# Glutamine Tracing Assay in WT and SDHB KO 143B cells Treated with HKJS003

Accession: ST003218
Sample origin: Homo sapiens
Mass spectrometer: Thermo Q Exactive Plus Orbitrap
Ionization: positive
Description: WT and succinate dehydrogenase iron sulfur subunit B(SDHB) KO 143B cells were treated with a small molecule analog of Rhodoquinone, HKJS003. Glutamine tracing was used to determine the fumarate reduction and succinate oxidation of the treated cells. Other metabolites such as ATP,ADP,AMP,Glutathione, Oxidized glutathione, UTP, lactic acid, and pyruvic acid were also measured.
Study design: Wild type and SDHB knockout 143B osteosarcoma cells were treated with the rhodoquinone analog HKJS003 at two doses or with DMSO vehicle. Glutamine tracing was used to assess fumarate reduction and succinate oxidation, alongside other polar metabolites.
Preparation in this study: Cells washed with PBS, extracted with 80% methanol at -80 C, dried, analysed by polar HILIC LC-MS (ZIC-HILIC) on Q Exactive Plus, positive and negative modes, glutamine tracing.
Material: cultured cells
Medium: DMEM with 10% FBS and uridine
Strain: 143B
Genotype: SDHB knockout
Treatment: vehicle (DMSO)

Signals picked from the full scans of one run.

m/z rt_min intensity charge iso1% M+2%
215.103 4.59 3.0e4 - - -
309.127 4.62 7.7e4 - - -
142.086 4.62 6.4e4 - - -
242.111 4.62 4.6e4 - - -
305.124 4.62 4.4e4 - - -
209.154 4.62 4.0e4 - - -
122.081 4.62 2.8e4 - - -
106.066 4.62 2.8e4 - - -
115.087 4.64 1.7e5 - - -
138.066 4.64 1.1e5 - - -
180.077 4.64 8.4e4 - - -
405.200 4.64 6.4e4 - - -
210.134 4.64 6.3e4 - - -
178.053 4.64 5.6e4 - - -
286.064 4.64 4.7e4 - - -
264.125 4.64 4.5e4 - - -
220.070 4.64 3.8e4 - - -
186.149 4.64 3.1e4 - - -
220.169 4.64 2.7e4 - - -
375.098 4.67 1.3e5 - - -
220.145 4.67 7.4e4 - - -
122.097 4.67 6.2e4 - - -
283.114 4.67 5.4e4 - - -
163.133 4.67 4.4e4 - - -
182.106 4.67 4.3e4 - - -
355.112 4.67 4.3e4 - - -
483.409 4.67 4.1e4 - - -
220.082 4.67 4.1e4 - - -
83.086 4.67 3.4e4 - - -
527.434 4.67 3.3e4 - - -
129.139 4.69 6.2e4 - - -
115.123 4.69 5.0e4 - - -
169.134 4.69 5.0e4 - - -
178.036 4.69 4.2e4 - - -
224.123 4.69 3.7e4 - - -
391.072 4.69 3.5e4 - - -
158.060 4.69 3.3e4 - - -
146.118 4.71 7.4e4 - - -
130.123 4.71 7.0e4 - - -
96.056 4.71 5.6e4 - - -
365.207 4.71 5.0e4 - - -
85.029 4.71 4.7e4 - - -
206.154 4.71 2.4e4 - - -
152.022 4.74 1.8e5 - - -
333.177 4.74 1.4e5 - - -
355.159 4.74 1.3e5 - - -
105.045 4.74 8.4e4 - - -
164.107 4.74 5.3e4 - - -
250.043 4.74 4.0e4 - - -
228.123 4.74 4.0e4 - - -
150.091 4.74 3.6e4 - - -
171.076 4.76 4.0e5 - - -
175.087 4.76 2.5e5 - - -
166.072 4.76 2.0e5 - - -
125.038 4.76 5.9e4 - - -
143.082 4.76 5.2e4 - - -
192.102 4.76 4.8e4 - - -
107.967 4.76 4.7e4 - - -
84.045 4.76 4.5e4 - - -
289.274 4.76 4.5e4 - - -
200.092 4.76 3.7e4 - - -
182.081 4.76 3.2e4 - - -
137.046 4.79 3.1e5 - - -
215.139 4.79 2.7e5 - - -
325.154 4.79 2.5e5 - - -
221.149 4.79 1.4e5 - - -
275.075 4.79 1.0e5 - - -
155.093 4.79 9.0e4 - - -
112.112 4.79 6.3e4 - - -
276.127 4.79 6.2e4 - - -
98.097 4.79 5.3e4 - - -
237.087 4.81 3.5e5 1 16 -
81.045 4.81 2.6e5 - - -
146.081 4.81 2.5e5 - - -
89.055 4.81 1.9e5 - - -
259.069 4.81 6.2e4 - - -
213.149 4.81 5.2e4 - - -
114.107 4.81 4.7e4 - - -
92.037 4.83 2.9e5 - - -
114.128 4.83 9.4e4 - - -
747.609 4.83 9.0e4 - - -
252.048 4.83 6.8e4 - - -
118.089 4.83 6.7e4 - - -
270.109 4.83 6.5e4 - - -
241.180 4.83 4.6e4 - - -
166.118 4.86 1.4e5 - - -
732.553 4.86 1.2e5 1 68 -
718.575 4.86 7.9e4 - - -
108.081 4.86 5.8e4 - - -
148.076 4.88 3.0e5 - - -
298.115 4.88 1.4e5 - - -
161.108 4.88 1.4e5 - - -
77.039 4.88 1.3e5 - - -
132.081 4.88 1.2e5 - - -
328.139 4.88 1.1e5 - - -
787.604 4.88 1.1e5 - - -
140.986 4.88 1.0e5 - - -
93.070 4.88 8.9e4 - - -
345.087 4.88 8.1e4 - - -
186.124 4.88 8.1e4 - - -
